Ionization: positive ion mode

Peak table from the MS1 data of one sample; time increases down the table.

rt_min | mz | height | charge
10.61 | 720.587 | 2.1e4 | 1
10.61 | 731.602 | 2.1e4 | -
10.61 | 717.589 | 2.1e4 | -
10.61 | 750.538 | 1.9e4 | 1
10.61 | 745.595 | 1.9e4 | -
10.61 | 257.939 | 1.9e4 | -
10.61 | 425.309 | 1.7e4 | -
10.61 | 405.789 | 1.6e4 | 2
10.61 | 718.579 | 1.6e4 | -
10.61 | 477.759 | 1.5e4 | 1
10.61 | 490.813 | 1.4e4 | -
10.61 | 408.775 | 1.4e4 | 2
10.61 | 398.761 | 1.3e4 | 2
10.61 | 425.784 | 1.2e4 | -
10.61 | 404.789 | 1.2e4 | -
10.61 | 331.843 | 1.2e4 | -
10.61 | 424.777 | 1.1e4 | -
10.61 | 805.567 | 1.0e4 | -
10.61 | 270.918 | 1.0e4 | -
10.61 | 453.785 | 1.0e4 | -
10.61 | 461.803 | 1.0e4 | -
10.61 | 822.631 | 9.5e3 | -
10.61 | 216.950 | 9.1e3 | -
10.61 | 336.219 | 8.4e3 | -
10.61 | 456.757 | 8.4e3 | -
10.61 | 838.629 | 8.1e3 | -
10.61 | 385.278 | 8.1e3 | -
10.61 | 223.990 | 7.6e3 | -
10.61 | 406.790 | 7.3e3 | -
10.61 | 767.050 | 7.3e3 | -
10.61 | 529.727 | 7.1e3 | -
10.61 | 445.824 | 7.0e3 | -
10.61 | 199.951 | 6.9e3 | -
10.61 | 771.613 | 6.9e3 | -
10.61 | 781.059 | 6.5e3 | -
10.61 | 776.046 | 6.4e3 | -
10.61 | 730.585 | 6.2e3 | -
10.61 | 361.272 | 6.1e3 | -
10.61 | 773.059 | 6.1e3 | -
10.61 | 738.531 | 5.9e3 | -
10.61 | 512.817 | 5.6e3 | -
10.61 | 398.342 | 5.4e3 | -
10.61 | 973.487 | 5.2e3 | -
10.61 | 599.500 | 4.8e3 | -
10.61 | 98.962 | 5.6e4 | -
10.61 | 822.507 | 3.5e4 | -
10.61 | 100.957 | 2.1e4 | -
10.61 | 577.519 | 1.8e4 | 1
10.61 | 143.981 | 1.7e4 | -
10.61 | 289.891 | 1.7e4 | -
10.61 | 603.533 | 1.6e4 | 1
10.61 | 242.913 | 1.5e4 | -
10.61 | 830.568 | 1.3e4 | 1
10.61 | 299.890 | 1.1e4 | -
10.61 | 605.551 | 9.2e3 | 1
10.61 | 481.237 | 9.0e3 | -
10.61 | 265.900 | 8.5e3 | -
10.61 | 360.847 | 8.3e3 | -
10.61 | 403.752 | 8.1e3 | 2
10.61 | 548.405 | 7.8e3 | -
10.61 | 370.748 | 7.5e3 | -
10.61 | 435.306 | 7.2e3 | 2
10.61 | 611.538 | 6.6e3 | -
10.61 | 604.535 | 6.4e3 | -
10.61 | 346.259 | 5.3e3 | -
10.61 | 486.747 | 5.3e3 | -
10.61 | 173.930 | 5.2e3 | -
10.61 | 383.758 | 5.0e3 | -
10.61 | 274.910 | 4.8e3 | -
10.61 | 537.712 | 4.7e3 | -
10.61 | 788.044 | 4.6e3 | -
10.61 | 462.820 | 4.5e3 | -
10.61 | 419.845 | 4.5e3 | -
10.62 | 407.757 | 4.2e4 | 2
10.62 | 248.900 | 1.8e4 | -
10.62 | 472.734 | 1.7e4 | 2
10.62 | 420.763 | 1.5e4 | 2
10.62 | 434.303 | 1.2e4 | 2
10.62 | 627.535 | 1.2e4 | 1
10.62 | 337.181 | 9.4e3 | -
10.62 | 378.209 | 8.1e3 | -
10.62 | 860.507 | 7.2e3 | 1
10.62 | 327.200 | 5.5e3 | -
10.62 | 394.747 | 5.5e3 | -
10.62 | 335.166 | 5.4e3 | -
10.62 | 379.251 | 5.3e3 | -
10.62 | 433.805 | 4.8e3 | -
10.62 | 300.894 | 4.5e3 | -
10.62 | 165.986 | 4.0e4 | -
10.62 | 124.957 | 1.8e4 | -
10.62 | 303.884 | 1.4e4 | -
10.62 | 167.986 | 1.1e4 | -
10.62 | 421.772 | 8.2e3 | -
10.62 | 918.469 | 8.1e3 | -
10.62 | 485.743 | 7.4e3 | 2
10.62 | 380.258 | 6.5e3 | -
10.62 | 466.216 | 5.8e3 | 2
10.62 | 376.823 | 4.6e3 | -
10.63 | 163.991 | 4.6e4 | -
10.63 | 369.350 | 2.4e4 | 1
10.63 | 231.898 | 9.6e3 | -
10.63 | 225.911 | 7.0e3 | -
10.63 | 480.723 | 5.1e3 | -
10.63 | 90.508 | 2.7e4 | -
10.63 | 241.884 | 2.6e4 | -
10.63 | 261.888 | 1.4e4 | -
10.63 | 278.894 | 9.0e3 | -
10.63 | 186.957 | 8.4e3 | -
10.63 | 99.513 | 7.7e3 | -
10.63 | 279.092 | 5.4e3 | -
10.63 | 955.434 | 5.4e3 | -
10.63 | 264.873 | 5.1e3 | -
10.64 | 97.968 | 4.8e4 | -
10.64 | 174.954 | 3.2e4 | -
10.64 | 277.860 | 2.0e4 | -
10.64 | 133.927 | 1.3e4 | -
10.64 | 91.505 | 1.0e4 | -
10.64 | 279.859 | 1.0e4 | -
10.64 | 184.002 | 9.8e3 | -
10.64 | 135.992 | 8.1e3 | -
10.64 | 155.975 | 7.8e3 | -
10.64 | 108.962 | 7.4e3 | -
10.64 | 169.977 | 6.0e4 | 1
10.64 | 131.930 | 4.4e4 | -
10.64 | 111.983 | 3.0e4 | -
10.64 | 142.976 | 2.1e4 | -
10.64 | 126.970 | 1.6e4 | -
10.64 | 285.895 | 7.2e3 | -
10.64 | 156.988 | 6.1e3 | -
10.64 | 72.938 | 5.0e3 | -
10.64 | 88.509 | 4.8e3 | -
10.64 | 359.818 | 4.8e3 | -
10.64 | 296.860 | 4.7e3 | -
10.65 | 276.895 | 2.8e4 | -
10.65 | 68.994 | 2.0e4 | -
10.65 | 81.522 | 1.8e4 | -
10.65 | 125.082 | 9.9e3 | -
10.65 | 136.463 | 8.5e3 | -
10.65 | 149.956 | 7.9e3 | -
10.65 | 294.865 | 6.5e3 | -
10.65 | 295.868 | 5.3e3 | -
10.65 | 127.458 | 5.0e3 | -
10.65 | 195.993 | 4.9e3 | -
10.66 | 258.887 | 4.3e4 | -
10.66 | 98.513 | 1.5e4 | -
10.66 | 127.967 | 1.2e4 | -
10.66 | 275.892 | 1.9e4 | -
10.66 | 90.009 | 7.8e3 | -
10.67 | 118.066 | 1.0e4 | -
10.67 | 158.962 | 6.1e4 | -
10.67 | 115.978 | 1.7e4 | -
10.67 | 176.971 | 1.3e4 | -
10.67 | 236.939 | 6.5e3 | -
10.68 | 112.957 | 1.7e4 | -
10.68 | 129.067 | 9.4e3 | -
10.68 | 237.907 | 5.3e3 | -
10.68 | 61.008 | 5.2e3 | -
10.69 | 244.946 | 5.2e3 | -
10.69 | 388.842 | 4.7e3 | -
10.70 | 219.899 | 2.7e4 | -
10.70 | 167.013 | 1.7e4 | -
10.70 | 208.943 | 1.6e4 | 1
10.71 | 260.925 | 2.4e4 | -
10.71 | 148.977 | 5.2e3 | -
10.71 | 243.922 | 4.6e3 | -
10.71 | 82.014 | 4.4e3 | -
10.71 | 347.817 | 2.7e4 | -
10.71 | 297.875 | 7.0e3 | -
10.72 | 114.074 | 2.9e4 | -
10.72 | 363.789 | 9.8e3 | -
10.72 | 191.940 | 4.9e3 | -
10.73 | 171.992 | 2.0e4 | -
10.73 | 272.923 | 7.3e3 | -
10.73 | 348.825 | 5.1e3 | -
10.74 | 111.975 | 2.2e4 | -
10.75 | 285.892 | 8.0e3 | -
10.75 | 305.900 | 7.4e3 | -
10.75 | 320.829 | 5.9e3 | -
10.77 | 259.895 | 2.9e4 | -
10.77 | 236.942 | 5.1e3 | -
10.78 | 199.977 | 4.8e3 | -
10.78 | 152.996 | 5.9e3 | -
10.82 | 182.985 | 4.5e4 | -
10.83 | 111.983 | 1.5e4 | -
10.84 | 155.992 | 7.4e3 | -
10.84 | 334.871 | 6.7e3 | -
10.84 | 218.977 | 4.6e3 | -
10.87 | 318.898 | 6.7e3 | 1
10.91 | 234.949 | 4.4e3 | -
10.91 | 200.995 | 2.2e4 | -
10.94 | 279.092 | 5.7e3 | -
10.96 | 336.910 | 5.0e3 | -
10.97 | 236.939 | 5.6e3 | -
10.98 | 236.073 | 1.1e4 | -
10.98 | 219.896 | 5.5e3 | -
11.00 | 298.044 | 6.2e4 | -
11.00 | 316.055 | 2.3e4 | 1
11.00 | 88.954 | 1.9e4 | -
11.00 | 198.939 | 1.1e4 | -
11.00 | 88.023 | 8.1e3 | -
